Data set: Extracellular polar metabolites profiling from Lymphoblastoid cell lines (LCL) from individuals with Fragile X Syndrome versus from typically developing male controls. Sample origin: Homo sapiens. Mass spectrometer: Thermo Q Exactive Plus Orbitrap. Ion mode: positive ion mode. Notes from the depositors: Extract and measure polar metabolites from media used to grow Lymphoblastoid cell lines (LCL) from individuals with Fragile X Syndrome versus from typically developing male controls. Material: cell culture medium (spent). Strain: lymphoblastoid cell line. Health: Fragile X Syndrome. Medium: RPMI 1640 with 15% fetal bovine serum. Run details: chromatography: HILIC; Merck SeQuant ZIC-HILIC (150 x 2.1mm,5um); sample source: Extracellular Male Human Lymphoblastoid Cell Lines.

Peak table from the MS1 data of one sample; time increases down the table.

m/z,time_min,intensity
101.116,10.21,4.1e4
117.110,10.21,3.4e4
139.098,10.23,7.2e4
143.118,10.23,5.7e4
133.086,10.23,4.0e4
87.045,10.23,3.6e4
360.882,10.23,3.6e4
337.871,10.23,3.3e4
244.896,10.23,3.2e4
483.014,10.25,8.2e4
146.043,10.25,4.6e4
93.045,10.25,4.3e4
130.097,10.25,4.3e4
240.142,10.25,3.8e4
427.094,10.28,1.2e5
108.081,10.28,4.3e4
322.965,10.28,3.8e4
485.289,10.30,5.3e4
97.992,10.30,3.7e4
89.073,10.30,3.3e4
277.103,10.33,1.1e5
167.118,10.33,3.5e4
164.092,10.33,3.2e4
158.096,10.35,2.9e5
201.984,10.35,1.4e5
295.093,10.35,1.3e5
370.073,10.35,8.4e4
233.124,10.35,6.8e4
912.865,10.35,6.1e4
685.201,10.35,3.9e4
335.931,10.35,3.5e4
150.027,10.35,3.1e4
442.146,10.38,2.6e5
146.117,10.38,4.9e4
146.092,10.38,3.9e4
314.268,10.38,3.6e4
339.264,10.40,1.1e5
464.128,10.40,7.6e4
487.204,10.40,5.7e4
245.947,10.40,4.0e4
210.196,10.40,3.4e4
88.112,10.42,5.5e4
759.219,10.42,4.0e4
154.097,10.42,3.9e4
151.035,10.42,3.6e4
209.033,10.42,3.4e4
164.107,10.42,3.2e4
165.070,10.42,3.1e4
129.139,10.45,1.0e5
234.077,10.45,9.5e4
88.079,10.45,4.6e4
127.123,10.47,5.8e4
141.066,10.47,5.2e4
188.110,10.47,3.9e4
179.126,10.47,3.5e4
340.883,10.47,2.6e4
84.081,10.50,2.5e5
134.117,10.50,1.3e5
88.073,10.50,5.7e4
192.050,10.50,5.1e4
324.216,10.50,4.4e4
221.149,10.50,4.2e4
113.103,10.50,4.1e4
130.154,10.50,4.0e4
186.196,10.50,3.6e4
107.070,10.50,3.1e4
112.087,10.52,2.6e5
201.972,10.52,1.2e5
223.954,10.52,7.7e4
179.118,10.52,5.8e4
284.888,10.52,5.8e4
122.006,10.52,5.4e4
152.082,10.52,4.1e4
117.139,10.52,3.3e4
155.081,10.52,3.3e4
169.097,10.52,3.2e4
130.123,10.55,1.7e5
138.066,10.55,5.5e4
153.138,10.55,3.1e4
195.113,10.55,3.0e4
164.930,10.57,2.7e5
304.161,10.57,2.2e5
128.953,10.57,2.1e5
220.925,10.57,8.2e4
203.139,10.57,7.2e4
828.253,10.57,6.8e4
186.912,10.57,5.5e4
144.927,10.57,4.8e4
143.118,10.57,3.6e4
120.972,10.57,2.8e4
76.076,10.59,1.2e5
172.108,10.59,8.5e4
303.920,10.59,7.7e4
204.007,10.59,4.6e4
258.938,10.59,3.9e4
242.999,10.59,3.8e4
86.084,10.59,3.6e4
188.005,10.59,3.5e4
149.082,10.59,3.0e4
140.082,10.62,1.3e5
403.425,10.62,9.2e4
382.853,10.62,4.8e4
222.920,10.62,4.7e4
89.108,10.62,4.7e4
242.641,10.62,4.2e4
172.112,10.62,3.3e4
126.074,10.62,3.1e4
188.107,10.62,2.9e4
204.147,10.64,2.0e5
710.362,10.64,4.4e4
97.992,10.64,3.5e4
247.140,10.67,7.5e4
710.219,10.67,7.4e4
113.060,10.67,3.0e4
155.047,10.67,2.9e4
164.092,10.67,2.9e4
709.933,10.69,1.3e5
262.897,10.69,4.2e4
164.107,10.69,3.6e4
188.129,10.69,3.5e4
123.092,10.69,3.3e4
141.113,10.69,3.0e4
313.175,10.69,3.0e4
170.154,10.69,2.8e4
126.103,10.69,2.5e4
224.979,10.72,6.1e4
827.919,10.72,5.9e4
160.152,10.72,3.9e4
136.112,10.72,3.4e4
154.122,10.72,3.0e4
174.112,10.72,2.9e4
158.129,10.74,2.1e5
182.084,10.74,1.2e5
300.974,10.74,4.3e4
180.138,10.74,3.5e4
178.086,10.74,3.5e4
148.087,10.74,3.4e4
186.112,10.74,3.0e4
163.123,10.74,3.0e4
185.184,10.74,2.9e4
284.196,10.77,2.7e5
710.076,10.77,1.4e5
262.887,10.77,1.3e5
709.789,10.77,6.8e4
212.084,10.77,6.7e4
183.965,10.77,5.1e4
388.180,10.77,4.6e4
108.081,10.77,4.0e4
379.896,10.77,4.0e4
142.142,10.77,3.5e4
285.963,10.79,1.6e5
196.064,10.79,6.6e4
101.116,10.79,4.3e4
165.102,10.79,4.0e4
88.087,10.79,3.1e4
133.061,10.79,3.1e4
140.118,10.81,3.9e5
267.173,10.81,2.4e5
214.098,10.81,9.2e4
212.105,10.81,6.9e4
213.094,10.81,5.4e4
481.894,10.81,4.6e4
186.008,10.81,3.9e4
241.179,10.81,3.2e4
178.107,10.81,2.6e4
309.039,10.84,2.6e5
405.912,10.84,7.4e4
277.973,10.84,6.6e4
309.111,10.84,4.9e4
406.993,10.84,4.0e4
202.107,10.84,3.5e4
206.158,10.84,3.0e4
181.097,10.84,2.9e4
202.997,10.86,1.6e5
475.140,10.86,5.9e4
212.103,10.86,5.2e4
257.153,10.86,5.2e4
174.149,10.86,4.1e4
140.037,10.86,4.0e4
276.964,10.86,3.1e4
210.079,10.89,5.9e4
137.983,10.89,4.6e4
550.018,10.89,4.2e4
709.513,10.89,2.9e4
89.073,10.89,2.7e4
205.154,10.91,2.8e5
332.115,10.91,2.1e5
452.064,10.91,1.2e5
91.123,10.91,1.1e5
244.023,10.91,8.3e4
526.943,10.91,7.1e4
503.867,10.91,5.0e4
258.110,10.91,4.9e4
122.060,10.91,2.9e4
184.108,10.91,2.6e4
184.064,10.93,4.7e4
249.071,10.93,3.9e4
424.944,10.93,2.6e4
182.081,10.93,2.3e4
236.947,10.96,6.1e4
595.089,10.96,5.1e4
237.945,10.96,4.6e4
205.086,10.96,2.8e4
123.080,10.96,2.7e4
181.988,10.96,2.4e4
105.034,10.98,2.6e4
113.112,10.98,2.4e4
166.014,11.01,3.1e5
306.082,11.01,1.5e5
428.988,11.01,1.3e5
572.014,11.01,6.3e4
548.937,11.01,4.2e4
184.169,11.01,2.2e4
382.836,11.03,3.7e4
281.919,11.03,3.2e4
185.184,11.03,2.4e4
142.938,11.06,2.2e5
164.128,11.06,1.3e5
126.074,11.06,3.0e4
215.157,11.06,2.6e4
164.920,11.08,2.3e5
224.979,11.08,8.9e4
281.929,11.08,3.3e4
168.138,11.08,2.6e4
124.041,11.10,2.0e5
289.980,11.10,1.8e5
147.113,11.10,7.4e4
256.030,11.10,6.3e4
333.002,11.10,4.5e4
126.077,11.10,2.6e4
215.175,11.10,1.8e4
331.007,11.13,1.3e5
74.099,11.13,7.3e4
291.975,11.13,6.7e4
311.962,11.13,3.8e4
290.977,11.13,3.4e4
162.076,11.13,2.4e4
188.107,11.13,2.4e4
137.082,11.13,2.2e4
236.998,11.15,1.1e5
236.957,11.15,6.9e4
297.056,11.15,5.3e4
278.012,11.15,3.8e4
166.097,11.15,2.6e4
186.912,11.18,6.0e4
300.983,11.18,5.1e4
180.904,11.18,3.0e4
216.878,11.18,2.1e4
203.006,11.20,2.2e5
138.055,11.20,1.4e5
281.938,11.20,3.7e4
242.999,11.20,3.4e4
101.116,11.20,3.3e4
300.891,11.20,3.1e4
298.187,11.20,3.0e4
238.952,11.20,2.9e4
284.888,11.20,2.8e4
167.107,11.20,2.3e4
75.103,11.20,2.2e4
201.972,11.23,1.1e5
303.920,11.23,6.6e4
403.425,11.23,3.9e4
88.079,11.23,3.3e4
183.975,11.23,2.9e4
379.915,11.23,2.5e4
200.012,11.23,2.5e4
148.087,11.23,2.1e4
223.954,11.25,8.2e4
122.006,11.25,6.3e4
222.920,11.25,5.9e4
120.972,11.25,4.4e4
104.037,11.25,2.5e4
135.080,11.25,2.5e4
124.938,11.25,2.2e4
142.948,11.28,3.3e5
128.954,11.28,2.9e5
164.930,11.28,2.3e5
220.925,11.28,6.6e4
144.927,11.28,5.9e4
237.954,11.28,5.0e4
186.944,11.28,4.0e4
198.112,11.28,2.4e4
190.050,11.28,2.4e4
262.906,11.30,9.8e4
181.031,11.30,4.0e4
221.074,11.30,2.2e4
220.206,11.30,1.9e4
148.060,11.32,2.1e5
162.112,11.32,8.3e4
182.081,11.32,4.9e4
165.051,11.32,2.1e4
233.149,11.35,6.2e4
116.064,11.35,5.6e4
373.002,11.35,3.5e4
117.067,11.37,5.1e4
234.185,11.37,3.1e4
163.123,11.37,2.4e4
116.083,11.40,6.8e4
373.014,11.40,3.7e4
197.044,11.40,3.3e4
151.039,11.40,2.8e4
230.007,11.40,2.8e4
177.007,11.42,4.0e4
286.993,11.42,3.9e4
451.091,11.42,3.1e4
629.242,11.42,3.0e4
663.451,11.42,3.0e4
381.043,11.42,2.4e4
172.112,11.42,2.3e4
686.199,11.42,2.1e4
169.017,11.45,5.0e4
463.047,11.45,3.0e4
116.066,11.47,1.8e5
186.053,11.47,1.3e5
344.184,11.47,7.1e4
237.119,11.47,5.0e4
394.983,11.47,3.9e4
156.082,11.47,3.2e4
159.076,11.47,3.0e4
150.027,11.47,2.7e4
205.086,11.47,2.5e4
164.070,11.47,2.3e4
98.060,11.49,1.3e5
157.097,11.49,8.6e4
115.083,11.49,7.3e4
221.149,11.49,6.7e4
441.227,11.49,5.3e4
188.049,11.49,4.9e4
354.205,11.49,4.8e4
441.065,11.49,4.3e4
308.975,11.49,4.0e4
193.035,11.49,4.0e4
145.027,11.49,3.8e4
948.326,11.49,3.4e4
309.128,11.49,2.0e4
287.156,11.52,2.9e5
321.106,11.52,2.4e5
196.093,11.52,2.2e5
366.139,11.52,1.7e5
275.037,11.52,1.4e5
343.088,11.52,1.4e5
265.187,11.52,1.3e5
407.115,11.52,1.3e5
385.133,11.52,1.2e5
230.043,11.52,1.2e5
163.108,11.52,9.6e4
463.209,11.52,8.7e4
419.245,11.52,7.8e4
322.103,11.52,7.1e4
186.076,11.52,6.5e4
345.083,11.52,5.6e4
287.168,11.52,3.9e4
505.091,11.52,3.8e4
126.074,11.52,3.3e4
79.022,11.52,3.2e4
454.155,11.52,2.6e4
292.102,11.54,3.1e5
191.139,11.54,3.0e5
134.094,11.54,2.2e5
309.138,11.54,1.9e5
204.087,11.54,1.3e5
429.096,11.54,7.3e4
497.160,11.54,5.3e4
344.086,11.54,4.3e4
231.041,11.54,3.9e4
443.061,11.54,2.9e4
197.153,11.54,2.5e4
160.060,11.54,2.4e4
116.075,11.57,2.0e5
133.092,11.57,1.5e5
331.132,11.57,1.3e5
117.068,11.57,1.2e5
323.101,11.57,9.2e4
256.081,11.57,4.0e4
168.065,11.57,3.7e4
104.037,11.57,3.5e4
218.150,11.57,3.1e4
133.083,11.57,2.8e4
167.034,11.57,2.7e4
153.091,11.57,2.5e4
495.181,11.57,2.4e4
407.127,11.57,2.3e4
232.169,11.57,1.8e4
138.055,11.59,1.8e5
658.237,11.59,1.3e5
171.053,11.59,6.6e4
133.104,11.59,5.9e4
133.113,11.59,5.6e4
349.130,11.59,4.4e4
232.039,11.59,3.7e4
182.081,11.59,2.8e4
133.048,11.59,2.7e4
168.123,11.59,2.6e4
215.175,11.59,2.4e4
309.973,11.59,2.0e4
116.067,11.62,1.7e5
297.019,11.62,1.3e5
275.095,11.62,9.2e4
121.028,11.62,7.6e4
367.142,11.62,3.8e4
